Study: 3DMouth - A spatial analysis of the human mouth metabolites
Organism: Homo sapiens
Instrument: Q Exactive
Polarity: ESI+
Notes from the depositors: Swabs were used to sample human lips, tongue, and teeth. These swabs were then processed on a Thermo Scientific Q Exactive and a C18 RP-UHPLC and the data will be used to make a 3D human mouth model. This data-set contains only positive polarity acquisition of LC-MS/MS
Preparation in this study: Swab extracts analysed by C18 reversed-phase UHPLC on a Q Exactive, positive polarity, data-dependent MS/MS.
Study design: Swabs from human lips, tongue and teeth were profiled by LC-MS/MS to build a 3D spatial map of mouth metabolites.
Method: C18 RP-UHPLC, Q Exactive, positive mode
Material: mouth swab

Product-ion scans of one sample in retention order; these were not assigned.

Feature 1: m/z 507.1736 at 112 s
very strong, > 50 %: m/z 273.0643
strong, 15–50 %: m/z 163.0277, 291.0748
medium, 4–15 %: m/z 181.0384, 274.0670
weak, ≤ 4 %: m/z 119.0018, 145.0191, 274.0940, 292.0783, 507.1745

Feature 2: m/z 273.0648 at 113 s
very strong, > 50 %: m/z 163.0276, 273.0643
strong, 15–50 %: m/z 119.0017, 181.0381
medium, 4–15 %: m/z 93.0703, 100.9913, 135.1168, 137.0122, 145.0170, 164.0311, 188.0793, 214.0585, 255.0540, 257.0641
weak, ≤ 4 %: m/z 107.0859, 123.1172, 231.0851

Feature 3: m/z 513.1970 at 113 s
very strong, > 50 %: m/z 279.0812
strong, 15–50 %: m/z 151.0341
medium, 4–15 %: m/z 173.0184, 257.0500, 257.0990, 259.0794, 280.0848
weak, ≤ 4 %: m/z 173.0809, 187.0079, 253.0550, 258.0513, 385.0967

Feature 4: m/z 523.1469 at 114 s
very strong, > 50 %: m/z 289.0364
strong, 15–50 %: m/z 179.0001, 271.0261, 288.0287
medium, 4–15 %: m/z 273.0641, 290.0395, 291.0429, 306.0396
weak, ≤ 4 %: m/z 116.9636, 134.9740, 160.9917, 163.0277, 180.0031, 272.0293, 291.0797, 307.0453

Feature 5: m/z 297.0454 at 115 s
very strong, > 50 %: m/z 253.0548
strong, 15–50 %: m/z 254.0565
medium, 4–15 %: m/z 209.0286, 227.0390, 253.0301, 255.0571, 297.0479
weak, ≤ 4 %: m/z 87.0455, 89.0602, 103.0758, 116.9678, 117.0547, 123.0932, 133.0876, 142.9836, 149.0710, 183.0134, 186.9961, 187.0108, 191.0212, 223.0444, 252.0592, 253.0184

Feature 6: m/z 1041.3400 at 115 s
very strong, > 50 %: m/z 335.0388, 463.0860, 551.1381, 573.1201, 701.1671
strong, 15–50 %: m/z 279.0815, 295.0459, 313.0565, 423.0927, 445.0747, 464.0912, 467.0580, 485.0681, 552.1429, 574.1222, 702.1719
medium, 4–15 %: m/z 151.0360, 296.0528, 336.0457, 529.1632, 807.2452
weak, ≤ 4 %: m/z 185.0107, 225.0071, 280.0875, 429.1137, 446.0822, 468.0691, 1022.7747

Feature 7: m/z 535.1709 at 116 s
very strong, > 50 %: m/z 279.0813
strong, 15–50 %: m/z 151.0341, 301.1265
medium, 4–15 %: m/z 173.0211, 214.0589, 279.0530, 280.0846, 535.1761
weak, ≤ 4 %: m/z 127.0884, 155.0833, 273.0685, 279.0388, 302.1313

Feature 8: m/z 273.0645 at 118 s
very strong, > 50 %: m/z 163.0277, 273.0643
strong, 15–50 %: m/z 119.0017, 181.0381
medium, 4–15 %: m/z 100.9913, 126.0915, 137.0121, 145.0170, 164.0310, 214.0584, 255.0542, 257.0641
weak, ≤ 4 %: m/z 188.0792, 231.0850

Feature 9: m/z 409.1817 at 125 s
very strong, > 50 %: m/z 409.1824
weak, ≤ 4 %: m/z 86.0976, 125.0064, 129.1035, 136.0781, 163.0282, 207.0571, 233.0732, 250.1208, 251.0826, 277.0985, 321.1262, 365.1548

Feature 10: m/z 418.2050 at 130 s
very strong, > 50 %: m/z 140.0681
medium, 4–15 %: m/z 123.0918, 141.0717, 155.0723
weak, ≤ 4 %: m/z 87.0453, 89.0603, 149.0729, 173.0829

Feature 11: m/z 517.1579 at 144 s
very strong, > 50 %: m/z 301.0591
strong, 15–50 %: m/z 302.0623, 319.0695
medium, 4–15 %: m/z 320.0729
weak, ≤ 4 %: m/z 229.0381, 273.0642, 303.0625

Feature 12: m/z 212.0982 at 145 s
very strong, > 50 %: m/z 212.0986
strong, 15–50 %: m/z 190.0854
medium, 4–15 %: m/z 161.0645, 163.0275, 168.0723, 207.0540
weak, ≤ 4 %: m/z 88.0770, 100.9923, 103.0756, 119.0018, 124.0463, 126.0456, 128.1450, 129.1485, 130.0667, 133.0516, 139.0515, 145.0188, 146.0412, 146.0592, 149.1097, 152.0613, 155.0464, 177.0459, 181.0409, 183.0779, 189.0434, 190.0612

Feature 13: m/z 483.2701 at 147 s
very strong, > 50 %: m/z 167.0814
strong, 15–50 %: m/z 83.0861
medium, 4–15 %: m/z 149.0709, 168.0850, 249.1595
weak, ≤ 4 %: m/z 121.0761, 123.0918, 193.0970

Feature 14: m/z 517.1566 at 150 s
very strong, > 50 %: m/z 301.0591
strong, 15–50 %: m/z 302.0624, 319.0697
medium, 4–15 %: m/z 320.0732
weak, ≤ 4 %: m/z 229.0383, 273.0641

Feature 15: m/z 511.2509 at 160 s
very strong, > 50 %: m/z 511.2514

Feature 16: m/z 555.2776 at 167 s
very strong, > 50 %: m/z 555.2772
weak, ≤ 4 %: m/z 120.0821, 193.0991, 195.1149, 276.0740, 276.1931, 279.1361, 292.1684

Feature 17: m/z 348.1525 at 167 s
very strong, > 50 %: m/z 348.1530
strong, 15–50 %: m/z 188.0794, 232.0690
medium, 4–15 %: m/z 89.0602, 133.0860, 175.0451, 233.0723
weak, ≤ 4 %: m/z 80.0551, 84.9599, 102.0680, 111.0439, 124.0807, 147.0496, 155.0696, 157.0836, 176.0463, 177.1115, 189.0829, 214.0585, 294.0395, 331.1256

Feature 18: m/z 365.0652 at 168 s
very strong, > 50 %: m/z 163.0277, 191.0226
strong, 15–50 %: m/z 119.0017, 181.0382, 209.0332, 365.0653
medium, 4–15 %: m/z 84.9602, 100.9914, 137.0119, 145.0171, 164.0309, 192.0260

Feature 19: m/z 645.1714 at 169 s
very strong, > 50 %: m/z 163.0276, 191.0225, 365.0652
strong, 15–50 %: m/z 181.0382, 209.0330, 366.0684, 383.0757
medium, 4–15 %: m/z 119.0017, 145.0170, 192.0258
weak, ≤ 4 %: m/z 84.9600, 100.9913, 137.0119, 164.0311, 384.0789

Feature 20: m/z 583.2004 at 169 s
very strong, > 50 %: m/z 303.0947
strong, 15–50 %: m/z 304.0979

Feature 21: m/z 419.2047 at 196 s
very strong, > 50 %: m/z 216.0828
medium, 4–15 %: m/z 152.0593, 155.0722

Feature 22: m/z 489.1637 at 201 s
very strong, > 50 %: m/z 251.0799, 489.1642
strong, 15–50 %: m/z 163.0276, 273.0641, 361.1165
medium, 4–15 %: m/z 145.0170, 181.0381, 207.0541, 252.0834, 255.0534, 274.0675, 291.0748, 317.0903, 362.1197

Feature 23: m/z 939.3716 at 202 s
very strong, > 50 %: m/z 251.0798, 489.1638
strong, 15–50 %: m/z 273.0640, 361.1164, 490.1670
medium, 4–15 %: m/z 163.0275, 252.0830, 291.0746, 362.1195
weak, ≤ 4 %: m/z 255.0534, 274.0673, 317.0901, 491.1674

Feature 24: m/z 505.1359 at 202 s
very strong, > 50 %: m/z 178.9999, 271.0258, 288.0285, 289.0357, 377.0887, 505.1360
strong, 15–50 %: m/z 245.0468, 267.0520, 315.0519, 378.0915
medium, 4–15 %: m/z 116.9634, 123.0917, 134.9740, 160.9891, 167.1179, 176.9841, 180.0026, 201.0208, 227.0362, 245.0104, 268.0544, 272.0289, 290.0383, 291.0380, 306.0388, 355.0837, 376.0812, 379.0915

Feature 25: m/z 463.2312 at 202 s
very strong, > 50 %: m/z 463.2299
medium, 4–15 %: m/z 238.0958
weak, ≤ 4 %: m/z 123.0929, 152.0611, 174.0722, 238.0735, 239.0979

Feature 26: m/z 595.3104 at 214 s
very strong, > 50 %: m/z 595.3093
weak, ≤ 4 %: m/z 123.0931

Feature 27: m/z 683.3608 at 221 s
very strong, > 50 %: m/z 683.3610
weak, ≤ 4 %: m/z 103.0762

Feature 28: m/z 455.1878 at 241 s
very strong, > 50 %: m/z 455.1881

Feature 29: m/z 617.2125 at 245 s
very strong, > 50 %: m/z 251.0797, 273.0639, 617.2107
strong, 15–50 %: m/z 163.0275, 291.0744, 361.1164, 489.1635
medium, 4–15 %: m/z 103.0756, 145.0167, 147.1015, 181.0380, 252.0831, 255.0535, 274.0673, 317.0899, 339.1107, 362.1197, 490.1671
weak, ≤ 4 %: m/z 87.0445, 89.0602, 129.0908, 133.0860, 207.0540, 229.0743, 383.1022, 401.1113

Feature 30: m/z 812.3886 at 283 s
very strong, > 50 %: m/z 155.0702, 173.0808, 217.1069
strong, 15–50 %: m/z 111.0443, 389.1802, 433.2068
medium, 4–15 %: m/z 83.0497, 129.0547, 156.0734, 174.0840, 218.1104, 259.1072, 261.1329, 345.1542, 434.2101, 561.2546, 649.3048, 797.3712
weak, ≤ 4 %: m/z 89.0602, 101.0601, 127.0756, 130.1591, 199.0967, 390.1840, 605.2805, 650.3095, 777.3528

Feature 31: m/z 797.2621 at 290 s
very strong, > 50 %: m/z 251.0800, 361.1167
strong, 15–50 %: m/z 273.0643, 362.1202, 471.1536
medium, 4–15 %: m/z 155.0702, 163.0276, 252.0833, 255.0536, 291.0750, 317.0904, 472.1566
weak, ≤ 4 %: m/z 87.0446, 145.0164, 173.0813, 181.0383, 207.0542, 217.1071, 274.0679, 577.2164

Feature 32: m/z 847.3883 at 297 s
very strong, > 50 %: m/z 200.2371, 847.3924
weak, ≤ 4 %: m/z 155.0703, 201.2406

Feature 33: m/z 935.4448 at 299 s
very strong, > 50 %: m/z 935.4449
weak, ≤ 4 %: m/z 155.0701, 156.0761, 173.0833

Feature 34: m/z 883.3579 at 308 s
very strong, > 50 %: m/z 883.3570
strong, 15–50 %: m/z 155.0701
medium, 4–15 %: m/z 173.0805, 217.1067
weak, ≤ 4 %: m/z 83.0502, 89.0610, 103.0766, 111.0453, 149.0722, 156.0748, 219.0767, 261.1361, 389.1874, 405.1703, 433.2058, 434.2140, 543.2474, 561.2598, 709.3220, 710.3271, 717.2941, 735.3075, 736.3055

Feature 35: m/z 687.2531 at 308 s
very strong, > 50 %: m/z 155.0702
strong, 15–50 %: m/z 103.0769, 111.0444, 163.0301, 173.0808, 217.1105, 219.0763, 251.0803, 261.1373, 273.0642, 288.1367, 361.1151, 615.2169
medium, 4–15 %: m/z 83.0502, 87.0452, 89.0609, 101.0611, 129.0559, 133.0875, 149.0729, 156.0755, 193.0995, 244.1460, 255.0579, 291.0790, 343.1107, 389.1855, 433.2177

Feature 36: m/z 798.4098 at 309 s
very strong, > 50 %: m/z 155.0702
strong, 15–50 %: m/z 111.0443, 173.0808, 217.1069
medium, 4–15 %: m/z 83.0497, 129.0547, 137.0596, 156.0736, 261.1331, 389.1796, 433.2068, 477.2323, 649.3069, 693.3318, 694.3358
weak, ≤ 4 %: m/z 89.0602, 101.0602, 127.0756, 174.0840, 181.0857, 199.0965, 218.1102, 434.2097, 605.2819, 650.3082

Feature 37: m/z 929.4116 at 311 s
very strong, > 50 %: m/z 155.0701
strong, 15–50 %: m/z 111.0442, 173.0807, 217.1068, 219.0761
medium, 4–15 %: m/z 83.0496, 129.0545, 156.0734, 220.0794, 261.1328, 263.1023, 281.1127, 389.1799, 433.2062, 649.3057
weak, ≤ 4 %: m/z 89.0601, 101.0600, 107.0705, 127.0754, 174.0839, 175.0500, 199.0962, 201.0656, 218.1101, 325.1390, 434.2099, 435.1735, 650.3096

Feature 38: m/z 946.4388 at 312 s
very strong, > 50 %: m/z 155.0700
strong, 15–50 %: m/z 111.0442, 173.0807, 217.1067, 219.0761, 433.2062
medium, 4–15 %: m/z 83.0496, 107.0705, 129.0546, 156.0733, 218.1101, 220.0793, 261.1328, 263.1021, 281.1125, 325.1388, 389.1800, 434.2097, 435.1733, 649.3052, 929.4111
weak, ≤ 4 %: m/z 89.0601, 127.0753, 174.0840, 199.0963, 477.2323, 650.3079, 930.4143

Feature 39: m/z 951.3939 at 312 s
very strong, > 50 %: m/z 951.3932
weak, ≤ 4 %: m/z 155.0723, 173.0833, 219.0797, 759.3600, 907.4047, 908.4243

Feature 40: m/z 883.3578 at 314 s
very strong, > 50 %: m/z 883.3565
strong, 15–50 %: m/z 155.0701, 217.1069, 219.0761
medium, 4–15 %: m/z 111.0443, 173.0808, 261.1332, 389.1801, 433.2059
weak, ≤ 4 %: m/z 83.0505, 89.0611, 113.0613, 127.0770, 129.0564, 149.0726, 156.0749, 175.0524, 199.0989, 263.1067, 281.1174, 325.1448, 435.1844, 605.2818, 649.3236, 709.3287, 717.3010, 735.3027

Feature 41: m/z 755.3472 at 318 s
very strong, > 50 %: m/z 755.3451
strong, 15–50 %: m/z 155.0702
medium, 4–15 %: m/z 111.0444, 173.0807, 217.1068, 261.1334, 433.2073
weak, ≤ 4 %: m/z 83.0504, 89.0611, 103.0768, 127.0769, 129.0546, 133.0872, 149.0729, 156.0759, 174.0863, 199.0991, 218.1136, 219.0799, 389.1806, 434.2148, 649.3177

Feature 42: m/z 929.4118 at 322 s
very strong, > 50 %: m/z 155.0700
strong, 15–50 %: m/z 111.0442, 173.0807, 217.1068, 219.0761, 433.2062
medium, 4–15 %: m/z 83.0496, 107.0705, 127.0754, 156.0734, 218.1100, 220.0793, 261.1328, 263.1022, 281.1125, 325.1388, 389.1799, 435.1739, 649.3058
weak, ≤ 4 %: m/z 89.0601, 129.0546, 174.0839, 175.0499, 199.0962, 201.0656, 347.1598, 434.2093, 650.3090

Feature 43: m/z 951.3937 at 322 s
very strong, > 50 %: m/z 951.3931
weak, ≤ 4 %: m/z 155.0701, 486.6894, 543.2521, 759.3565, 777.3649, 907.4003, 908.4026

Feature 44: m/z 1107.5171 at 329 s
very strong, > 50 %: m/z 1107.5178
medium, 4–15 %: m/z 155.0702
weak, ≤ 4 %: m/z 111.0452, 149.0723, 156.0755, 173.0828, 200.2401, 217.1098, 242.2841

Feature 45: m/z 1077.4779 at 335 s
very strong, > 50 %: m/z 155.0701
strong, 15–50 %: m/z 111.0442, 149.0708, 173.0807, 193.0969, 217.1067, 219.0761, 259.1073, 365.1700
medium, 4–15 %: m/z 83.0496, 107.0705, 127.0753, 129.0547, 156.0734, 175.0502, 175.0867, 213.1018, 231.1123, 241.0966, 260.1106, 261.1331, 303.1334, 321.1440, 323.1129, 347.1595, 366.1734, 433.2059, 581.2695

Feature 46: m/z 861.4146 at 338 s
very strong, > 50 %: m/z 861.4077
strong, 15–50 %: m/z 155.0701
medium, 4–15 %: m/z 219.0767, 452.1786
weak, ≤ 4 %: m/z 83.0501, 89.0607, 103.0768, 106.1261, 111.0457, 123.0923, 149.0728, 156.0752, 173.0832, 217.1104, 251.0826, 259.1103, 270.3179, 352.7328, 384.7282, 433.2113, 452.1273, 452.6936, 533.2487, 619.0957

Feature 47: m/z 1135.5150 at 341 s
very strong, > 50 %: m/z 270.3150, 1135.5126
strong, 15–50 %: m/z 271.3188
medium, 4–15 %: m/z 155.0723
weak, ≤ 4 %: m/z 91.9231, 103.0765, 186.2251, 217.1079, 358.0746, 473.2025, 537.7062, 674.6722, 844.1696, 996.4059

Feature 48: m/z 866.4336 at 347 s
very strong, > 50 %: m/z 155.0700
strong, 15–50 %: m/z 111.0442, 173.0806, 217.1067
medium, 4–15 %: m/z 83.0496, 101.0600, 129.0546, 156.0733, 389.1798, 433.2062, 849.4100, 850.4131
weak, ≤ 4 %: m/z 127.0753, 174.0839, 199.0962, 218.1100, 227.1274, 261.1327, 345.1539, 390.1832

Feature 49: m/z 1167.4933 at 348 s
very strong, > 50 %: m/z 1167.4928
medium, 4–15 %: m/z 155.0702
weak, ≤ 4 %: m/z 103.0764, 111.0453, 119.0006, 156.0756, 173.0830, 184.0747, 196.1474, 217.1096, 219.0790, 220.0817, 242.0413, 248.1102, 266.7939, 313.6910, 402.3560, 520.3514

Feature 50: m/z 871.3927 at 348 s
very strong, > 50 %: m/z 871.3920
weak, ≤ 4 %: m/z 111.0455, 155.0701, 173.0805, 217.1063

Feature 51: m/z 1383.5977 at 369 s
very strong, > 50 %: m/z 1383.5946
strong, 15–50 %: m/z 155.0721
medium, 4–15 %: m/z 111.0451, 173.0832, 184.0754, 219.0786, 274.9319, 371.8127, 689.3152, 701.7872, 917.0649, 1071.5405
